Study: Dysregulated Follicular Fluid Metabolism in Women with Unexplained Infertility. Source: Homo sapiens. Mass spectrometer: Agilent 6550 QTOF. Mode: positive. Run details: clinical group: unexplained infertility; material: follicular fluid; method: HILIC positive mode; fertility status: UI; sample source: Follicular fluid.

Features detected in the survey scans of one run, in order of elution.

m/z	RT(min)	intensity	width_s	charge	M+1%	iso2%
132.100	13.13	3.2e3	42	-	-	-
466.231	13.13	2.7e3	42	-	-	-
358.139	13.13	2.6e3	82	-	-	-
257.066	13.20	9.7e3	38	-	-	-
509.142	13.20	6.0e3	24	-	-	-
144.064	13.20	5.5e3	28	-	-	-
301.132	13.20	4.4e3	14	-	-	-
525.120	13.20	4.3e3	17	-	-	-
504.188	13.20	3.3e3	17	-	-	-
129.036	13.20	2.9e3	151	-	-	-
111.010	13.20	2.8e3	172	-	-	-
440.173	13.24	8.6e3	24	-	-	-
113.022	13.24	8.1e3	31	-	-	-
245.061	13.24	7.4e3	27	-	-	-
228.031	13.24	6.9e3	21	-	-	-
113.033	13.24	6.2e3	66	-	-	-
133.063	13.24	4.2e3	49	-	-	-
189.093	13.24	4.1e3	49	-	-	-
107.048	13.24	3.6e3	73	-	-	-
295.164	13.24	3.5e3	24	-	-	-
244.080	13.24	3.4e3	14	-	-	-
367.096	13.24	3.3e3	13	-	-	-
367.203	13.24	2.6e3	24	-	-	-
174.113	13.30	1.2e4	17	-	-	-
313.139	13.30	6.0e3	79	-	-	-
279.048	13.30	3.2e3	20	-	-	-
364.152	13.30	2.7e3	56	-	-	-
317.112	13.30	2.4e3	38	-	-	-
481.148	13.30	2.4e3	17	-	-	-
538.304	13.30	2.3e3	55	-	-	-
497.143	13.36	1.4e4	17	1	24	-
114.054	13.36	7.5e3	115	-	-	-
349.108	13.36	7.2e3	121	-	-	-
363.148	13.36	5.6e3	17	-	-	-
513.118	13.36	5.4e3	20	-	-	-
281.099	13.36	5.2e3	24	-	-	-
325.087	13.36	4.8e3	21	-	-	-
320.131	13.36	4.7e3	72	-	-	-
221.077	13.36	4.3e3	28	-	-	-
169.059	13.36	3.8e3	17	-	-	-
203.068	13.36	3.3e3	14	-	-	-
179.069	13.36	2.8e3	55	-	-	-
264.142	13.36	2.7e3	21	-	-	-
412.224	13.36	2.6e3	60	-	-	-
465.280	13.36	2.3e3	31	-	-	-
413.138	13.41	7.2e3	28	-	-	-
434.182	13.41	4.6e3	31	-	-	-
363.171	13.41	2.6e3	101	-	-	-
665.361	13.41	2.4e3	38	-	-	-
426.269	13.41	2.4e3	44	-	-	-
114.126	13.41	1.9e3	24	-	-	-
201.085	13.47	1.6e4	24	-	-	-
158.079	13.47	1.0e4	38	-	-	-
200.090	13.47	4.2e3	21	-	-	-
351.201	13.47	3.7e3	72	-	-	-
637.358	13.47	2.7e3	31	-	-	-
568.340	13.47	2.4e3	31	-	-	-
551.315	13.47	2.4e3	75	-	-	-
526.304	13.47	2.1e3	21	-	-	-
309.059	13.54	1.0e4	24	-	-	-
285.125	13.54	6.3e3	15	-	-	-
607.203	13.54	6.0e3	15	-	-	-
325.032	13.54	4.0e3	21	-	-	-
549.291	13.54	2.6e3	164	-	-	-
229.094	13.54	2.3e3	24	-	-	-
442.252	13.54	2.1e3	27	-	-	-
643.143	13.59	1.1e4	17	-	-	-
212.055	13.59	7.1e3	44	-	-	-
319.128	13.59	5.9e3	62	-	-	-
525.138	13.59	4.8e3	21	-	-	-
520.183	13.59	4.5e3	17	-	-	-
541.113	13.59	3.2e3	14	-	-	-
509.273	13.59	2.6e3	114	-	-	-
578.327	13.59	2.5e3	38	-	-	-
269.068	13.59	2.1e3	14	-	-	-
205.070	13.66	6.2e3	47	-	-	-
432.151	13.66	3.1e3	34	-	-	-
250.127	13.66	2.9e3	52	-	-	-
474.239	13.66	2.4e3	28	-	-	-
495.128	13.71	7.8e3	24	-	-	-
247.126	13.71	7.2e3	37	-	-	-
422.104	13.71	5.2e3	24	-	-	-
481.113	13.71	4.3e3	38	-	-	-
323.172	13.71	3.8e3	31	-	-	-
511.104	13.71	3.4e3	14	-	-	-
238.090	13.71	3.3e3	85	-	-	-
438.077	13.71	3.2e3	17	-	-	-
187.072	13.71	2.8e3	14	-	-	-
325.189	13.71	2.7e3	102	-	-	-
497.087	13.71	2.5e3	24	-	-	-
449.247	13.71	2.3e3	76	-	-	-
194.065	13.71	2.3e3	21	-	-	-
606.323	13.71	2.3e3	44	-	-	-
454.120	13.71	2.3e3	37	-	-	-
357.053	13.76	4.9e3	13	-	-	-
194.116	13.76	3.9e3	557	-	-	-
172.059	13.76	3.5e3	20	-	-	-
481.248	13.76	3.3e3	118	-	-	-
301.121	13.76	2.8e3	51	-	-	-
408.150	13.76	2.6e3	17	-	-	-
345.163	13.76	2.3e3	13	-	-	-
463.236	13.76	2.1e3	28	-	-	-
195.121	13.76	2.1e3	31	-	-	-
277.030	13.82	6.0e3	36	-	-	-
256.091	13.82	4.4e3	51	-	-	-
163.057	13.82	3.6e3	125	-	-	-
132.101	13.82	2.5e3	53	-	-	-
434.208	13.82	2.3e3	40	-	-	-
365.101	13.88	7.1e3	116	-	-	-
365.152	13.88	4.3e3	50	-	-	-
292.135	13.88	3.5e3	24	-	-	-
346.175	13.88	3.0e3	138	-	-	-
331.147	13.88	3.0e3	164	-	-	-
395.163	13.88	2.7e3	50	-	-	-
549.297	13.88	2.6e3	35	-	-	-
409.083	13.88	2.4e3	44	-	-	-
262.126	13.93	1.5e4	46	-	-	-
272.111	13.93	1.4e4	43	1	19	-
377.093	13.93	1.2e4	24	-	-	-
128.069	13.93	1.1e4	93	-	-	-
690.239	13.93	9.5e3	17	-	-	-
155.009	13.93	9.1e3	24	-	-	-
513.137	13.93	8.5e3	24	-	-	-
179.054	13.93	8.3e3	93	-	-	-
306.151	13.93	4.3e3	20	-	-	-
337.100	13.93	3.4e3	24	-	-	-
221.054	13.93	2.9e3	14	-	-	-
244.115	14.00	1.2e4	53	-	-	-
322.149	14.00	7.2e3	13	-	-	-
393.068	14.00	5.9e3	20	-	-	-
197.063	14.00	5.8e3	70	-	-	-
140.033	14.00	5.7e3	20	-	-	-
251.079	14.00	5.1e3	75	-	-	-
202.069	14.00	4.2e3	36	-	-	-
146.090	14.00	3.4e3	88	-	-	-
529.113	14.00	2.8e3	13	-	-	-
229.081	14.00	2.8e3	13	-	-	-
272.077	14.00	2.5e3	20	-	-	-
229.096	14.00	2.4e3	23	-	-	-
231.031	14.00	2.3e3	13	-	-	-
141.016	14.00	2.2e3	14	-	-	-
138.054	14.00	2.2e3	101	-	-	-
222.095	14.05	1.0e4	46	-	-	-
169.059	14.05	4.9e3	23	-	-	-
410.173	14.05	3.8e3	24	-	-	-
359.118	14.05	2.7e3	20	-	-	-
367.198	14.05	2.5e3	60	-	-	-
399.207	14.05	2.3e3	85	-	-	-
354.137	14.10	1.4e4	17	-	-	-
321.077	14.10	1.2e4	60	-	-	-
259.108	14.10	7.5e3	165	-	-	-
214.069	14.10	5.2e3	30	-	-	-
337.051	14.10	5.2e3	56	-	-	-
236.109	14.10	4.4e3	64	-	-	-
339.176	14.10	3.3e3	26	-	-	-
253.161	14.10	2.7e3	36	-	-	-
225.132	14.10	2.2e3	51	-	-	-
156.028	14.16	8.4e3	27	-	-	-
232.079	14.16	5.0e3	33	-	-	-
312.163	14.16	2.2e3	33	-	-	-
543.148	14.21	1.6e4	33	1	21	-
559.122	14.21	8.4e3	29	-	-	-
234.096	14.21	6.6e3	73	-	-	-
366.201	14.21	6.3e3	26	-	-	-
252.105	14.21	5.5e3	97	-	-	-
469.094	14.21	3.8e3	30	-	-	-
538.192	14.21	2.9e3	30	-	-	-
167.034	14.21	2.7e3	16	-	-	-
243.046	14.26	8.3e3	29	-	-	-
273.085	14.26	3.6e3	32	-	-	-
132.064	14.26	3.2e3	46	-	-	-
453.118	14.32	7.5e3	60	-	-	-
295.043	14.32	7.3e3	23	-	-	-
367.061	14.32	7.0e3	67	-	-	-
251.097	14.32	5.6e3	23	-	-	-
253.117	14.32	4.3e3	37	-	-	-
256.081	14.32	2.9e3	27	-	-	-
361.156	14.32	2.6e3	33	-	-	-
420.116	14.32	2.0e3	16	-	-	-
340.121	14.38	1.6e4	26	-	-	-
307.060	14.38	1.2e4	27	-	-	-
174.079	14.38	1.1e4	40	-	-	-
442.152	14.38	1.0e4	37	-	-	-
423.107	14.38	9.8e3	50	-	-	-
421.179	14.38	9.5e3	46	-	-	-
472.165	14.38	7.8e3	53	-	-	-
500.157	14.38	7.1e3	33	-	-	-
550.123	14.38	6.3e3	90	-	-	-
323.035	14.38	4.6e3	29	-	-	-
306.116	14.38	4.4e3	125	-	-	-
615.168	14.38	4.1e3	13	-	-	-
305.144	14.38	3.2e3	43	-	-	-
341.133	14.38	3.2e3	133	-	-	-
373.054	14.38	3.0e3	46	-	-	-
403.167	14.38	2.6e3	30	-	-	-
172.104	14.38	2.5e3	73	-	-	-
333.178	14.38	2.3e3	40	-	-	-
361.105	14.38	2.2e3	33	-	-	-
552.283	14.38	2.0e3	23	-	-	-
226.015	14.42	1.4e4	30	-	-	-
